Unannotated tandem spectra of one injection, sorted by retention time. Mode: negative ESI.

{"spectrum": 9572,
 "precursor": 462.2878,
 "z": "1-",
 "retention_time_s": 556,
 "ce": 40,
 "x": [57.044, 78.958, 96.968, 96.975, 140.010, 194.081, 230.964, 265.216, 267.233, 283.048],
 "ab": [11, 49, 47, 14, 13, 48, 12, 15, 100, 13]}

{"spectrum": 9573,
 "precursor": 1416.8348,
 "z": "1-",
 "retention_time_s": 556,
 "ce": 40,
 "x": [140.011, 196.037, 267.233, 268.236, 464.278, 951.546, 952.557],
 "ab": [5, 8, 100, 3, 44, 41, 3]}

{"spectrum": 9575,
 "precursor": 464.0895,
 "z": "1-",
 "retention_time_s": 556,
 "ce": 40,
 "x": [78.958, 140.011, 196.037, 267.233],
 "ab": [11, 4, 8, 100]}

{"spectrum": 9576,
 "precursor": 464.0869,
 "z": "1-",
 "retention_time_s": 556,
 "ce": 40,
 "x": [78.958, 140.011, 196.037, 267.233],
 "ab": [13, 4, 9, 100]}

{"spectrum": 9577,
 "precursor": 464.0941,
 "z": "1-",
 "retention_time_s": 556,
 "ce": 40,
 "x": [78.958, 140.011, 196.037, 267.234],
 "ab": [14, 5, 8, 100]}

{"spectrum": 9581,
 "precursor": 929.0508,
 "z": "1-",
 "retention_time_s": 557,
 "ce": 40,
 "x": [78.958, 140.010, 196.037, 267.233, 464.278],
 "ab": [12, 3, 7, 81, 100]}

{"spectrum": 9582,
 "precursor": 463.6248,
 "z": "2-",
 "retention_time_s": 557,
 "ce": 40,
 "x": [78.958, 140.011, 196.037, 218.490, 267.233],
 "ab": [21, 7, 9, 6, 100]}

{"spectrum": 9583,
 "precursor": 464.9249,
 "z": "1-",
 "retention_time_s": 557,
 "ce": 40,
 "x": [78.958, 140.011, 196.037, 267.233, 268.236],
 "ab": [14, 5, 10, 100, 14]}

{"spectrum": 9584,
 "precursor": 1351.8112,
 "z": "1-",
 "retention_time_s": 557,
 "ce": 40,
 "x": [196.038, 253.217, 264.764, 267.232, 421.238, 464.277, 1345.700],
 "ab": [8, 20, 5, 89, 12, 100, 5]}

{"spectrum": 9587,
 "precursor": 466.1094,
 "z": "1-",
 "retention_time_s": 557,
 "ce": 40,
 "x": [78.958, 140.011, 196.037, 197.041, 267.233, 268.237, 269.239],
 "ab": [21, 6, 10, 4, 48, 100, 36]}

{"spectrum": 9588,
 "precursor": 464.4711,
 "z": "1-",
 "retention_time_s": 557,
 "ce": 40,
 "x": [78.958, 140.011, 196.037, 267.233, 268.236],
 "ab": [14, 5, 8, 100, 7]}

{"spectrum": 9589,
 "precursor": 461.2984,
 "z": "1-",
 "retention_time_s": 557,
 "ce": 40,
 "x": [78.958, 96.968, 170.039, 194.081, 267.232, 281.797, 292.793],
 "ab": [98, 100, 44, 56, 65, 37, 42]}

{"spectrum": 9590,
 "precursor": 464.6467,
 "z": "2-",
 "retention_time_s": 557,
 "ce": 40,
 "x": [78.958, 140.011, 196.037, 267.233, 268.236],
 "ab": [11, 5, 9, 100, 13]}

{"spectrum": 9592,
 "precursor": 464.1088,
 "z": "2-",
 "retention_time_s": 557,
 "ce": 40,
 "x": [78.958, 140.011, 196.037, 267.233, 268.236],
 "ab": [9, 4, 9, 100, 4]}

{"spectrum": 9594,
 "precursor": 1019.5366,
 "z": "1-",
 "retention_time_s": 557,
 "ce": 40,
 "x": [78.958, 140.011, 196.038, 267.233, 268.236, 464.277, 532.265, 951.552],
 "ab": [15, 5, 9, 100, 6, 55, 6, 7]}

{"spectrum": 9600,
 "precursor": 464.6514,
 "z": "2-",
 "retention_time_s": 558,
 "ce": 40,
 "x": [78.958, 140.011, 196.037, 267.233, 268.236],
 "ab": [10, 4, 8, 100, 6]}

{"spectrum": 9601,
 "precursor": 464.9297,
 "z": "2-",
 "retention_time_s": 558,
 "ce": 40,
 "x": [78.958, 140.011, 196.037, 267.233, 268.236],
 "ab": [12, 5, 10, 100, 12]}

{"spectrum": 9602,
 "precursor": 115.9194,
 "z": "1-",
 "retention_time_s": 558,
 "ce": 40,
 "x": [99.924, 100.925, 115.920],
 "ab": [31, 1, 100]}

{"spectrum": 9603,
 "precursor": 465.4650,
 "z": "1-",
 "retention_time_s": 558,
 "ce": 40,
 "x": [78.958, 140.011, 196.037, 267.233, 268.236, 269.239],
 "ab": [15, 5, 9, 34, 100, 4]}

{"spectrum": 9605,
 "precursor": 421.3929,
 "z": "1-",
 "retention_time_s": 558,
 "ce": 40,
 "x": [78.958, 253.217, 254.220],
 "ab": [4, 100, 5]}

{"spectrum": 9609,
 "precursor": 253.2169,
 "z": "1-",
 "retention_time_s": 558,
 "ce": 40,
 "x": [253.154, 253.217, 253.281, 253.297],
 "ab": [1, 100, 1, 1]}

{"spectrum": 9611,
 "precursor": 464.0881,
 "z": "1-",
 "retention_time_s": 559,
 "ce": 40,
 "x": [78.958, 140.011, 196.037, 267.233],
 "ab": [17, 5, 9, 100]}

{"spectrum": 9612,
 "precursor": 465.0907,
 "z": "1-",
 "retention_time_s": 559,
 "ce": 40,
 "x": [78.958, 140.011, 196.037, 267.233, 268.236],
 "ab": [13, 4, 12, 100, 49]}

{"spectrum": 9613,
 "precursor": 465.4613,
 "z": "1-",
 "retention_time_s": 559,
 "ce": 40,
 "x": [78.958, 140.011, 196.037, 267.233, 268.236, 269.239],
 "ab": [17, 5, 9, 34, 100, 4]}

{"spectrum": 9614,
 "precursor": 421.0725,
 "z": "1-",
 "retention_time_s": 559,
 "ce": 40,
 "x": [78.958, 253.217],
 "ab": [3, 100]}

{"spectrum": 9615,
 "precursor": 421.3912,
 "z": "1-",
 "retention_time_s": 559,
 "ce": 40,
 "x": [78.958, 253.217, 254.221],
 "ab": [4, 100, 4]}

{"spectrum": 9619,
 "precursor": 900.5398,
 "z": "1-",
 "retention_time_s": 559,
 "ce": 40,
 "x": [78.958, 224.855, 253.217, 267.233, 281.248, 354.236, 421.238, 478.292, 640.642, 710.963],
 "ab": [21, 11, 82, 78, 45, 9, 42, 100, 9, 8]}

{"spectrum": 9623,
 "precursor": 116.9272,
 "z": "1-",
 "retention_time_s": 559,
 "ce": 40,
 "x": [99.925, 100.925, 116.928],
 "ab": [19, 3, 100]}

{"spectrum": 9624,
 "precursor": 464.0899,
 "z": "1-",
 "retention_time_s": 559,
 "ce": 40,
 "x": [78.958, 140.011, 196.037, 267.233],
 "ab": [14, 4, 8, 100]}

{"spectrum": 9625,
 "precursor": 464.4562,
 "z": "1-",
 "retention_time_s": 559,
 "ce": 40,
 "x": [78.958, 140.011, 196.037, 267.233, 268.236],
 "ab": [14, 5, 8, 100, 6]}

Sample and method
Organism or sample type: Edwardsiella tarda
Instrument: Agilent 6470A
Strain: ATCC 15947
Treatment: exogenous L-arginine
Material: Bacterial cells
Medium: M9 minimal medium
Time: 5 h
Sample: sample source: Wild-type
Study: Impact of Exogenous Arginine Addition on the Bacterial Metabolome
